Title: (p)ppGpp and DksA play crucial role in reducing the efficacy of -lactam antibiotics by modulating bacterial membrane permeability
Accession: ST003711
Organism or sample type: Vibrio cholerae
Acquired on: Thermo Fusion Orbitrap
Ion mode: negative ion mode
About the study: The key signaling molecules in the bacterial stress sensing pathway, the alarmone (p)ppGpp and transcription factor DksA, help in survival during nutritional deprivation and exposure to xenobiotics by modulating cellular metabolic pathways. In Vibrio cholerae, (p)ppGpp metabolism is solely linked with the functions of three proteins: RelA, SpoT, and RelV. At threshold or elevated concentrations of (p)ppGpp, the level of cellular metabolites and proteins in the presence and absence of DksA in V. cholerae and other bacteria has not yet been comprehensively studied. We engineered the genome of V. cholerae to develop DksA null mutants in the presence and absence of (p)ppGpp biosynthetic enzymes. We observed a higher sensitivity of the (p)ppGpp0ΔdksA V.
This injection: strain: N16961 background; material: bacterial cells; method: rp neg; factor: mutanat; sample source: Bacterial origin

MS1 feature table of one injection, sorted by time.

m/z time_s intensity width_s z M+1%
475.0194 570 2.9e4 39 - -
387.0059 570 2.8e4 39 - -
485.0240 570 2.5e4 48 - -
561.0363 570 2.5e4 41 - -
293.1760 572 1.8e6 7 1 17
361.1634 572 1.8e5 5 - -
309.1708 572 8.5e4 5 - -
569.0230 572 6.2e4 41 - -
517.0105 572 4.8e4 43 - -
392.9967 572 4.7e4 30 - -
583.0386 572 4.7e4 37 - -
499.0199 572 4.1e4 46 - -
380.9963 572 3.5e4 27 - -
157.0117 572 2.9e4 171 - -
439.0190 572 2.4e4 32 - -
601.0293 574 6.0e4 39 - -
535.0013 574 4.1e4 46 - -
352.9840 574 3.5e4 39 - -
583.0021 574 3.5e4 48 - -
399.0059 574 3.1e4 41 - -
529.0107 574 3.1e4 43 - -
482.9887 574 3.0e4 41 - -
479.0136 574 2.9e4 48 - -
503.0146 574 2.9e4 54 - -
579.0271 574 2.9e4 54 - -
368.9792 574 2.8e4 39 - -
429.0165 574 2.8e4 53 - -
384.9902 574 2.6e4 41 - -
431.0121 574 2.5e4 34 - -
360.9904 575 6.2e4 21 - -
470.9886 575 3.8e4 43 - -
508.9857 575 3.3e4 45 - -
497.0043 575 3.3e4 46 - -
488.9985 575 3.3e4 48 - -
550.9957 575 3.3e4 50 - -
629.0241 575 2.7e4 48 - -
511.0198 575 2.6e4 55 - -
427.0009 575 2.5e4 52 - -
425.0044 575 2.5e4 50 - -
549.0168 577 4.4e4 46 - -
356.9792 577 4.4e4 32 - -
531.0260 577 3.1e4 52 - -
412.9853 577 2.4e4 46 - -
285.1263 579 9.0e4 7 - -
372.9904 579 7.1e4 25 - -
340.9841 579 5.7e4 36 - -
348.9901 579 3.1e4 16 - -
701.0233 579 3.0e4 45 - -
404.9968 579 2.9e4 37 - -
413.0045 579 2.6e4 73 - -
679.0210 579 2.5e4 34 - -
451.0188 579 2.5e4 41 - -
437.0029 581 4.5e4 34 - -
416.9966 581 3.7e4 39 - -
414.9818 581 2.7e4 20 - -
553.0112 581 2.5e4 54 - -
353.2158 581 2.4e4 45 - -
194.0822 583 1.1e6 5 - -
690.4984 583 1.5e5 45 1 18
619.0198 583 6.7e4 41 - -
637.0105 583 6.7e4 36 - -
587.0136 583 6.5e4 43 - -
605.0043 583 6.0e4 37 - -
572.9980 583 5.9e4 37 - -
651.0262 583 5.6e4 34 - -
599.0135 583 4.7e4 43 - -
633.0356 583 4.5e4 36 - -
454.9937 583 3.9e4 37 - -
323.2594 583 3.8e4 11 - -
615.0085 583 3.7e4 45 - -
683.0326 583 3.7e4 32 - -
631.0200 583 3.7e4 43 - -
469.0094 583 3.7e4 32 - -
647.0147 583 3.3e4 43 - -
590.9888 583 3.2e4 37 - -
660.4611 583 3.1e4 78 - -
449.0032 583 3.0e4 41 - -
552.9919 583 3.0e4 46 - -
521.0049 583 2.9e4 50 - -
450.9825 583 2.8e4 39 - -
461.0038 583 2.8e4 50 - -
520.9857 583 2.7e4 41 - -
595.0020 583 2.6e4 48 - -
509.0041 583 2.6e4 45 - -
442.9953 583 2.5e4 54 - -
647.0508 583 2.4e4 34 - -
575.0144 583 2.4e4 55 - -
291.1604 584 1.9e5 5 - -
756.4800 584 1.5e5 45 1 40
824.4678 584 5.3e4 43 1 53
669.0169 584 5.2e4 34 - -
567.0073 584 4.7e4 41 - -
622.9949 584 4.5e4 34 - -
540.9918 584 4.4e4 43 - -
581.0230 584 4.2e4 43 - -
502.9950 584 4.1e4 43 - -
617.0042 584 3.9e4 41 - -
487.0001 584 3.5e4 34 - -
613.0294 584 3.4e4 43 - -
665.0417 584 3.4e4 32 - -
615.0449 584 3.1e4 39 - -
563.0321 584 3.1e4 45 - -
561.0169 584 3.0e4 43 - -
511.0009 584 3.0e4 45 - -
687.0075 584 2.9e4 41 - -
457.0096 584 2.8e4 34 - -
663.0265 584 2.8e4 41 - -
430.9953 584 2.8e4 70 - -
733.0293 584 2.6e4 39 - -
645.0357 584 2.5e4 34 - -
661.0305 584 2.5e4 37 - -
444.9916 584 2.4e4 45 - -
611.0141 584 2.4e4 55 - -
600.9927 584 2.4e4 46 - -
655.0012 586 4.3e4 37 - -
390.9811 586 4.0e4 27 - -
547.0014 586 3.7e4 39 - -
579.0076 586 3.4e4 43 - -
632.9991 586 3.1e4 39 - -
493.0102 586 3.0e4 46 - -
514.9951 586 3.0e4 48 - -
475.0005 586 2.9e4 41 - -
697.0479 586 2.8e4 29 - -
715.0388 586 2.8e4 34 - -
495.0076 586 2.6e4 61 - -
577.0114 586 2.6e4 54 - -
665.0054 586 2.5e4 36 - -
603.0084 586 2.5e4 48 - -
562.9954 586 2.4e4 55 - -
584.9979 588 4.1e4 43 - -
596.9982 588 2.9e4 45 - -
466.9949 588 2.9e4 61 - -
513.0175 588 2.6e4 75 - -
538.9956 588 2.5e4 52 - -
499.0025 588 2.5e4 84 - -
595.0385 588 2.5e4 43 - -
607.0205 588 2.4e4 41 - -
501.0167 588 2.4e4 45 - -
434.9875 590 2.6e4 45 - -
410.9876 591 3.0e4 25 - -
551.0128 591 2.9e4 39 - -
649.0106 591 2.9e4 45 - -
531.0081 591 2.9e4 75 - -
525.0167 591 2.8e4 45 - -
545.0048 591 2.8e4 61 - -
558.9828 591 2.6e4 37 - -
519.0072 591 2.6e4 43 - -
585.0176 591 2.5e4 46 - -
559.0016 591 2.5e4 46 - -
506.9891 591 2.4e4 48 - -
378.9810 593 3.0e4 9 - -
681.0169 593 2.8e4 39 - -
526.9951 593 2.7e4 46 - -
543.0074 593 2.7e4 48 - -
504.9912 593 2.5e4 41 - -
533.0222 593 2.5e4 36 - -
266.1035 595 2.2e5 5 - -
507.0069 595 2.9e4 43 - -
564.9920 595 2.7e4 48 - -
528.9917 595 2.7e4 46 - -
581.0052 595 2.4e4 68 - -
569.0037 597 2.6e4 41 - -
548.9987 597 2.5e4 70 - -
563.0146 599 2.4e4 78 - -
233.1548 602 3.4e5 7 - -
295.1375 604 6.5e4 16 - -
283.1375 608 1.3e5 9 1 15
313.2386 608 1.1e5 5 - -
787.4747 609 1.2e5 62 1 46
850.4832 609 6.7e4 32 - -
747.5182 609 5.7e4 48 - -
855.4623 609 3.1e4 46 - -
744.5557 609 2.7e4 53 1 46
918.4708 609 2.4e4 25 1 45
782.4957 611 2.7e5 41 1 44
777.5042 611 3.3e4 39 - -
455.2417 611 2.9e4 14 - -
772.4675 611 2.7e4 36 - -
714.5084 615 3.3e6 41 1 43
851.4867 615 3.5e4 32 - -
265.1481 618 5.0e6 9 1 13
333.1355 618 8.9e4 7 - -
266.1478 620 3.6e4 7 - -
450.2628 620 3.5e4 20 1 24
307.1587 620 2.5e4 7 - -
351.2907 622 3.3e4 9 1 29
250.1450 624 2.0e5 7 - -
309.1532 624 1.6e5 18 1 18
299.2592 624 5.3e4 7 - -
382.1307 624 2.4e4 11 - -
297.1532 625 1.2e7 11 1 17
365.1405 625 2.4e5 11 1 20
433.1279 625 3.6e4 12 1 18
276.1607 627 3.8e5 5 - -
437.2676 629 6.0e4 9 1 22
694.4749 631 2.3e5 59 1 25
717.5282 631 1.1e5 50 1 23
511.3044 631 2.7e4 12 - -
473.2827 632 2.1e5 14 1 29
297.2436 632 7.1e4 7 - -
678.4721 634 3.7e4 14 1 47
719.4871 636 3.2e6 94 1 43
309.1745 636 9.6e5 9 1 15
745.5027 636 6.2e5 115 1 45
693.4714 636 6.1e5 55 - -
717.4715 636 3.7e5 59 1 45
716.5227 636 2.1e5 18 - -
481.2573 636 1.8e5 20 1 25
321.1740 640 2.6e4 9 - -
323.1686 641 1.3e5 21 1 19
379.1561 643 3.4e5 14 1 20
311.1007 643 4.0e4 11 1 17
447.1436 643 3.5e4 14 1 27
311.2326 643 2.8e4 9 - -
396.1463 643 2.8e4 12 - -
311.1688 645 2.2e7 12 1 19
275.1689 645 9.0e4 11 1 16
353.2004 647 3.8e5 7 1 17
311.2379 648 2.9e4 12 - -
747.5158 650 5.5e4 14 - -
397.2267 652 1.6e5 9 1 16
421.2267 652 9.4e4 9 1 18
690.4985 655 2.6e5 25 1 16
686.4769 657 1.3e6 14 1 43
441.2529 657 6.6e4 7 1 20
754.4644 657 4.9e4 16 1 45
662.4770 659 3.1e6 20 1 39
730.4644 661 1.3e5 23 1 41
485.2792 661 2.8e4 9 - -
293.1795 663 1.1e6 9 1 15
325.1845 666 1.4e7 16 1 20
68.9955 666 4.1e4 172 - -
692.4594 670 3.3e4 57 - -
393.1718 671 1.7e5 18 1 22
671.4661 673 6.2e4 37 1 39
643.4346 673 4.1e4 41 1 35
787.4747 675 8.0e4 20 - -
747.5176 675 7.3e4 44 1 52
691.4559 675 7.2e4 59 - -
691.5131 675 4.7e4 12 1 24
509.2887 675 3.4e4 23 1 31
702.5085 675 2.7e4 46 1 40
645.4505 677 8.5e4 48 1 41
728.5238 677 7.4e4 16 1 39
146.9658 677 3.2e4 20 - -
714.5082 679 8.3e5 18 1 44
483.2730 679 6.3e4 28 - -
782.4959 679 5.2e4 16 1 48
271.2281 679 3.4e4 7 - -
634.4457 680 2.6e5 12 1 37
773.5342 680 4.5e4 114 1 56
676.4565 680 3.4e4 16 1 42
349.2418 682 2.5e4 16 - -
337.2056 687 1.6e5 9 1 15
351.2906 689 6.9e4 9 1 26
339.2001 693 1.9e6 18 1 20
82.9717 696 3.7e4 532 - -
688.4927 698 7.7e6 35 1 41
194.9886 698 4.6e4 158 - -
381.2318 702 6.3e4 11 1 17
226.9949 702 5.8e4 126 - -
134.8945 702 3.4e4 57 - -
788.4179 702 2.5e4 30 - -
756.4799 705 3.4e5 39 1 42
176.9980 705 4.9e4 126 - -
802.4730 705 2.7e4 18 1 51
110.9756 707 7.4e4 60 - -
751.4884 707 6.4e4 32 1 39
115.9205 709 6.2e5 80 - -
158.9784 709 1.8e5 69 - -
824.4678 709 5.5e4 21 1 63
130.9924 709 4.5e4 121 - -
632.4301 709 4.5e4 16 1 39
144.9917 709 4.2e4 210 - -
773.4711 709 3.0e4 19 1 39
818.4507 710 1.3e5 16 1 42
116.9207 710 6.6e4 78 - -
716.5135 710 5.7e4 18 1 14
886.4382 710 5.5e4 14 1 39
747.5176 710 4.6e4 21 - -
746.4519 710 3.6e4 21 1 42
782.4958 710 3.4e4 19 - -
100.9334 712 3.4e5 82 - -
849.4451 712 2.4e4 12 1 41
130.9440 714 3.7e5 84 - -
132.9233 714 1.0e5 78 - -
144.9233 714 6.0e4 82 - -
101.9336 714 4.5e4 71 - -
99.9256 714 4.1e4 75 - -
113.9261 714 3.4e4 67 - -
799.4539 714 3.3e4 25 1 47
174.9560 716 1.6e6 34 1 3
304.9142 716 2.1e5 20 1 5
164.9272 716 1.2e5 29 - -
146.9612 716 9.6e4 30 - -
372.9016 716 9.4e4 21 1 8
160.8419 716 4.8e4 18 - -
162.8390 716 4.4e4 18 - -
131.9442 716 4.3e4 82 - -
873.4909 716 2.6e4 23 1 57
294.8854 716 2.5e4 18 - -
178.8650 718 5.8e4 16 - -
288.9366 718 5.1e4 25 - -
321.9043 718 4.8e4 18 - -
232.9148 718 4.6e4 30 - -
166.9243 718 4.0e4 30 - -
178.9489 718 3.2e4 37 - -
160.9763 718 3.1e4 53 - -
457.8794 718 2.4e4 23 - -
170.8332 719 4.8e5 12 1 6
168.8362 719 3.1e5 12 - -
174.8289 719 1.0e5 12 - -
136.8721 719 7.7e4 14 - -
180.8620 719 6.8e4 18 - -
134.8751 719 6.3e4 14 - -
174.8272 719 4.6e4 14 1 18
154.9327 719 4.5e4 32 - -
389.8918 719 2.9e4 21 - -
200.9196 719 2.8e4 29 - -
138.8690 719 2.6e4 18 - -
242.9437 721 3.5e5 36 1 5
191.9462 721 2.0e5 32 - -
259.9338 721 9.2e4 30 - -
440.8891 721 7.5e4 25 1 9
197.8522 721 5.7e4 14 - -
195.8552 721 5.4e4 14 - -
300.9024 721 3.9e4 29 - -
576.8640 721 3.4e4 27 - -
570.8472 721 2.5e4 16 - -
310.9312 723 1.4e5 37 - -
378.9186 723 1.2e5 34 - -
119.9468 723 1.0e5 86 - -
226.9660 723 6.4e4 48 1 13
327.9213 723 5.4e4 32 - -
508.8765 723 4.5e4 27 - -
198.9227 723 4.1e4 32 - -
208.9365 723 3.1e4 36 - -
368.8898 725 3.8e4 29 - -
181.9174 725 2.6e4 29 - -
543.2133 726 5.1e4 25 1 24
128.9594 726 4.4e4 60 - -
394.8920 726 2.9e4 45 - -
395.9088 728 4.5e4 37 - -
215.9218 728 4.5e4 29 - -
306.9193 728 3.2e4 46 - -
463.8962 728 2.5e4 39 - -
102.9566 730 9.4e4 86 - -
514.8935 732 3.6e4 39 - -
362.9410 732 2.9e4 37 - -
446.9061 734 5.2e4 39 1 13
294.9536 734 3.4e4 41 - -
248.9606 735 1.6e5 62 - -
316.9481 737 9.8e4 53 1 6
333.9383 737 4.2e4 62 - -
238.9318 739 4.7e4 48 - -
384.9356 744 4.3e4 46 - -
154.9741 744 2.6e4 44 - -
146.9385 746 3.2e4 39 - -
452.9230 746 2.7e4 52 - -
230.9559 753 4.6e4 55 - -
152.9784 755 4.1e4 23 - -
122.0246 755 3.4e4 14 - -
111.0198 759 3.9e4 91 - -
87.0086 762 4.9e4 21 - -
93.0077 762 4.9e4 304 - -
96.9599 762 2.6e4 19 - -
145.9307 766 4.9e4 37 - -
132.8677 767 5.3e4 27 - -
101.0242 767 3.0e4 43 - -
152.9784 769 3.6e4 37 - -
192.9934 769 2.8e4 50 - -
96.9694 771 2.9e4 37 - -
134.0471 771 2.6e4 52 - -
150.9827 773 4.2e4 18 - -
93.0077 774 4.6e4 23 - -
111.0198 782 3.9e4 34 - -
122.0246 790 4.1e4 19 - -
134.0471 790 3.0e4 19 - -
190.9284 798 2.7e5 7 - -
187.8610 798 1.9e5 7 - -
146.9385 798 1.8e5 7 - -
189.8580 798 1.2e5 7 - -
214.8800 798 8.4e4 7 - -
258.9161 798 4.8e4 7 - -
207.9186 798 4.6e4 7 - -
326.9036 798 3.7e4 7 - -
101.0242 798 3.7e4 34 - -
197.8898 798 3.5e4 7 - -
180.8996 798 3.4e4 7 - -
170.8708 798 2.6e4 7 - -
216.8771 798 2.5e4 7 - -
102.9486 798 2.5e4 7 - -
122.0246 801 4.0e4 16 - -
96.9694 801 3.3e4 52 - -
102.9566 808 6.4e4 18 - -
116.0351 810 3.2e4 112 - -
134.0471 816 2.8e4 43 - -
102.9566 819 5.6e4 19 - -
